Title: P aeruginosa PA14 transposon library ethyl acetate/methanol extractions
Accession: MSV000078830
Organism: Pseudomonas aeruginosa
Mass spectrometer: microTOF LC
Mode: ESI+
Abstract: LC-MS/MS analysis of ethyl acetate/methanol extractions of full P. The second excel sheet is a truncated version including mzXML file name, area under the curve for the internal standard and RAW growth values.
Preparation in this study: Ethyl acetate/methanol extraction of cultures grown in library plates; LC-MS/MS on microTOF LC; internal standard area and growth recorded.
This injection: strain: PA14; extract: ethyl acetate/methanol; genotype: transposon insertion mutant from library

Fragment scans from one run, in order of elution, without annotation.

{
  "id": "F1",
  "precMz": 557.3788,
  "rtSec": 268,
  "msms": {"529.268": 4, "508.420": 4, "296.994": 4, "289.199": 12, "288.196": 60, "287.178": 5, "286.182": 35, "282.168": 4, "274.188": 5, "273.205": 18, "272.201": 100, "271.187": 15, "270.186": 97, "258.151": 4, "198.094": 4, "195.162": 4, "190.049": 4, "159.064": 5}
}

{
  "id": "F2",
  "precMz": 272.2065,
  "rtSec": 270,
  "msms": {"272.203": 100, "270.186": 29, "199.095": 1, "198.091": 2, "188.072": 1, "187.093": 1, "186.091": 5, "185.083": 15, "184.077": 25, "175.064": 5, "173.082": 4, "172.077": 18, "168.081": 3, "160.072": 5, "159.070": 27, "158.059": 1, "147.070": 1, "146.060": 1}
}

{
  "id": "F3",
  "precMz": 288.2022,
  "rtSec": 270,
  "msms": {"288.198": 100, "286.181": 18, "270.188": 3, "199.097": 2, "198.093": 7, "188.071": 4, "186.087": 8, "184.076": 7, "183.067": 3, "176.070": 3, "175.063": 11, "174.056": 2, "172.076": 8, "162.056": 8, "160.073": 5, "159.069": 22, "158.061": 6, "146.060": 2}
}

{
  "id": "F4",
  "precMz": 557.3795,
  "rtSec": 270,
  "msms": {"500.147": 4, "425.133": 3, "353.797": 4, "289.201": 3, "288.196": 50, "287.179": 16, "286.181": 35, "284.196": 7, "273.206": 16, "272.202": 88, "271.188": 23, "270.188": 100, "240.135": 3, "185.082": 5, "172.078": 5, "147.064": 4, "144.042": 3, "120.043": 3}
}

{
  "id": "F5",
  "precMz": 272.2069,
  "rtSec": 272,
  "msms": {"272.203": 100, "270.187": 40, "198.091": 2, "188.071": 1, "186.089": 6, "185.083": 16, "184.077": 28, "175.065": 3, "173.083": 5, "172.077": 16, "168.082": 4, "160.073": 4, "159.069": 22, "158.060": 1, "156.078": 1, "147.066": 1, "146.061": 1, "130.067": 1}
}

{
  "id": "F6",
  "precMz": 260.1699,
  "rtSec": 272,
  "msms": {"260.166": 100, "258.154": 16, "214.076": 2, "202.087": 6, "201.078": 2, "200.072": 3, "189.078": 5, "188.072": 9, "186.055": 12, "176.069": 7, "175.064": 49, "162.053": 4, "147.070": 10, "146.059": 11, "144.081": 2, "142.068": 2, "133.053": 2, "118.072": 2}
}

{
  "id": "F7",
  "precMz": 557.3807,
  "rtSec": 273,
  "msms": {"455.341": 3, "415.217": 2, "298.210": 3, "289.189": 4, "288.197": 36, "287.180": 6, "286.182": 65, "284.201": 5, "274.187": 3, "273.205": 12, "272.202": 61, "271.190": 11, "270.187": 100, "202.088": 2, "184.078": 3, "162.053": 5, "159.069": 4, "71.046": 3}
}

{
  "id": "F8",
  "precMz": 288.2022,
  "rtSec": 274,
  "msms": {"286.181": 100, "240.139": 10, "212.109": 8, "199.096": 12, "198.091": 59, "188.071": 14, "185.082": 19, "184.076": 60, "183.070": 15, "176.067": 10, "175.062": 43, "174.056": 8, "172.076": 27, "162.056": 23, "160.073": 12, "159.068": 70, "158.061": 14, "146.060": 12}
}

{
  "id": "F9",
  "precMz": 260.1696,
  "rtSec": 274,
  "msms": {"260.166": 100, "258.146": 8, "202.086": 2, "200.068": 3, "191.079": 2, "189.066": 2, "188.072": 4, "187.057": 2, "186.056": 10, "176.068": 7, "175.063": 34, "174.058": 2, "170.052": 2, "162.056": 2, "159.080": 2, "147.068": 11, "146.060": 5, "130.070": 2}
}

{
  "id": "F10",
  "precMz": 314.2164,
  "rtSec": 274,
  "msms": {"314.215": 100, "296.218": 11, "245.101": 15, "244.132": 12, "202.085": 19, "189.084": 11, "188.066": 15, "185.092": 20, "184.067": 19, "176.064": 10, "175.064": 36, "172.076": 22, "160.073": 32, "159.069": 27, "158.053": 10, "147.072": 11, "146.050": 13, "121.044": 10}
}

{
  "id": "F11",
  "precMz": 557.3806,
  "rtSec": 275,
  "msms": {"335.190": 2, "289.199": 6, "288.198": 41, "287.187": 7, "286.181": 57, "285.195": 10, "284.202": 12, "274.179": 2, "273.204": 17, "272.202": 70, "271.188": 17, "270.186": 100, "213.759": 2, "213.117": 2, "185.088": 3, "184.069": 2, "172.078": 3, "162.057": 2}
}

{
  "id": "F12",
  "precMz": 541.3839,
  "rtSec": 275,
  "msms": {"274.205": 1, "273.203": 13, "272.202": 73, "271.190": 17, "270.187": 100, "185.083": 4}
}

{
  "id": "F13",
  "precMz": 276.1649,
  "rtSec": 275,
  "msms": {"274.198": 83, "273.204": 100, "258.148": 3, "230.108": 2, "189.085": 4, "188.070": 16, "187.090": 5, "176.066": 8, "175.065": 33, "174.082": 9, "173.079": 12, "172.079": 3, "161.075": 13, "160.071": 26, "159.068": 12, "147.070": 3, "146.061": 6, "119.075": 4}
}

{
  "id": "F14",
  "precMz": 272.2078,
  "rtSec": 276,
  "msms": {"272.204": 100, "270.187": 18, "200.105": 1, "198.092": 1, "186.090": 4, "185.083": 8, "184.077": 15, "173.082": 4, "172.077": 24, "168.083": 2, "160.073": 5, "159.071": 44, "158.059": 1, "145.052": 1, "130.067": 1}
}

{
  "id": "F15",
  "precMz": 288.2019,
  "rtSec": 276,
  "msms": {"288.198": 100, "286.182": 30, "240.138": 4, "202.088": 3, "199.095": 5, "198.092": 19, "188.071": 6, "185.082": 4, "184.076": 17, "183.070": 5, "176.067": 3, "175.063": 17, "172.076": 10, "162.055": 6, "160.074": 3, "159.069": 17, "158.063": 3, "146.060": 4}
}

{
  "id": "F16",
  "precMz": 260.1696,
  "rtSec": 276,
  "msms": {"258.150": 22, "252.945": 9, "216.095": 5, "202.088": 14, "189.080": 10, "188.072": 19, "187.056": 7, "186.058": 54, "176.067": 20, "175.063": 100, "174.055": 8, "173.083": 5, "172.078": 5, "163.892": 5, "162.051": 5, "147.071": 9, "146.059": 11, "130.078": 6}
}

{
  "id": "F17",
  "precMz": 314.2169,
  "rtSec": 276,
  "msms": {"314.214": 100, "296.200": 14, "216.097": 10, "202.083": 12, "197.085": 9, "196.076": 11, "188.074": 18, "185.081": 18, "184.077": 62, "183.065": 17, "175.065": 32, "174.059": 12, "172.078": 69, "162.058": 15, "160.075": 14, "159.068": 81, "146.060": 22, "130.066": 10}
}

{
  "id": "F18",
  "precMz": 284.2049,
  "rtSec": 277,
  "msms": {"268.172": 12, "240.139": 19, "212.107": 20, "202.087": 15, "199.096": 13, "198.091": 92, "188.069": 25, "186.058": 79, "185.083": 32, "184.076": 100, "183.070": 26, "175.062": 30, "174.055": 17, "172.076": 29, "162.055": 21, "159.067": 37, "158.059": 24, "146.059": 23}
}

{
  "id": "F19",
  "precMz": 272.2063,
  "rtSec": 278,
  "msms": {"272.203": 100, "270.187": 13, "198.095": 1, "186.086": 3, "185.084": 7, "184.076": 11, "175.064": 2, "174.085": 1, "173.082": 4, "172.076": 19, "169.088": 1, "168.082": 2, "160.074": 3, "159.069": 26, "158.060": 1, "147.068": 1, "146.063": 1, "130.069": 1}
}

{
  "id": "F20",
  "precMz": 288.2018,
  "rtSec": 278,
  "msms": {"288.199": 100, "286.182": 12, "270.183": 1, "198.092": 4, "189.078": 2, "188.072": 5, "186.062": 6, "184.076": 2, "176.069": 3, "175.064": 16, "174.055": 1, "172.075": 5, "162.055": 4, "159.069": 9, "158.060": 2, "147.067": 3, "146.061": 3, "130.065": 1}
}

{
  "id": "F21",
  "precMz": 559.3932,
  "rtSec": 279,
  "msms": {"504.290": 5, "300.207": 4, "298.223": 17, "290.207": 4, "289.202": 16, "288.195": 69, "287.186": 4, "286.183": 12, "275.231": 3, "274.182": 13, "273.210": 16, "272.201": 100, "271.186": 4, "270.184": 38, "175.059": 3, "162.053": 3, "159.065": 5}
}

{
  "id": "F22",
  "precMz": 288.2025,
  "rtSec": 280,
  "msms": {"288.199": 100, "286.183": 6, "270.184": 1, "214.121": 1, "200.102": 1, "189.078": 1, "188.072": 5, "186.086": 8, "176.070": 2, "175.064": 15, "172.076": 7, "162.056": 6, "160.072": 3, "159.070": 24, "158.062": 3, "147.068": 3, "146.060": 3, "130.066": 1}
}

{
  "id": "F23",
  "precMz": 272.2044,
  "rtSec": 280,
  "msms": {"272.201": 100, "270.185": 15, "200.108": 2, "198.093": 2, "189.076": 2, "188.072": 2, "186.058": 9, "185.083": 6, "184.077": 12, "176.073": 2, "175.064": 9, "173.080": 7, "172.077": 14, "168.083": 2, "162.053": 1, "160.072": 4, "159.069": 30, "147.067": 2}
}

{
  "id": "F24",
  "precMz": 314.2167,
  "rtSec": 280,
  "msms": {"312.204": 19, "296.201": 20, "210.095": 19, "198.092": 18, "196.077": 25, "188.073": 17, "186.085": 26, "185.080": 38, "184.076": 82, "183.071": 16, "176.068": 23, "175.064": 49, "174.057": 48, "173.083": 24, "172.074": 71, "162.054": 54, "160.070": 41, "159.068": 100}
}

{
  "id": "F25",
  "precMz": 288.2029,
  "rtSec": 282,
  "msms": {"286.182": 27, "270.186": 9, "214.123": 6, "200.104": 4, "188.072": 17, "187.087": 4, "186.086": 27, "176.068": 8, "175.064": 47, "173.084": 6, "172.076": 35, "162.055": 31, "160.074": 11, "159.070": 100, "158.062": 10, "147.067": 9, "146.061": 8, "144.047": 4}
}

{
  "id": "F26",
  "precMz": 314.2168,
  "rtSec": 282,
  "msms": {"314.213": 100, "216.105": 12, "212.110": 10, "202.088": 10, "198.091": 9, "196.074": 10, "185.081": 13, "184.077": 26, "176.067": 8, "175.061": 30, "174.053": 13, "173.077": 9, "172.075": 45, "162.057": 13, "160.073": 13, "159.069": 61, "158.060": 13, "146.060": 16}
}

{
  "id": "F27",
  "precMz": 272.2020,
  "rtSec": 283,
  "msms": {"272.203": 100, "270.185": 22, "200.066": 5, "199.064": 5, "198.100": 5, "189.076": 4, "188.069": 4, "186.062": 13, "185.079": 7, "184.075": 14, "176.064": 6, "175.063": 14, "173.079": 5, "172.077": 14, "160.075": 4, "159.066": 26, "147.068": 5, "146.060": 7}
}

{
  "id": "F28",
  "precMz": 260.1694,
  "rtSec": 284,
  "msms": {"258.150": 16, "202.088": 5, "198.085": 7, "189.093": 5, "188.075": 13, "187.047": 7, "186.054": 22, "176.071": 12, "175.063": 100, "174.057": 6, "148.071": 10, "147.065": 18, "146.055": 8, "143.065": 10, "133.053": 6, "130.069": 8, "104.050": 14, "99.021": 6}
}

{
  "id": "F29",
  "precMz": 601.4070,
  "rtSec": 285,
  "msms": {"457.097": 4, "406.072": 5, "385.105": 6, "317.210": 5, "316.213": 12, "315.216": 29, "314.214": 100, "310.192": 4, "297.202": 9, "289.193": 9, "288.196": 84, "286.168": 4, "245.039": 5, "244.162": 6, "188.069": 8, "161.072": 4, "159.064": 6, "159.000": 5}
}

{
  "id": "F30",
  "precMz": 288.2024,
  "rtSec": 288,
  "msms": {"288.199": 100, "286.183": 7, "202.087": 2, "200.078": 1, "189.076": 2, "188.072": 9, "187.060": 1, "186.056": 8, "176.068": 4, "175.064": 31, "174.055": 1, "172.076": 1, "162.056": 1, "159.069": 1, "147.068": 5, "146.061": 4, "130.066": 1}
}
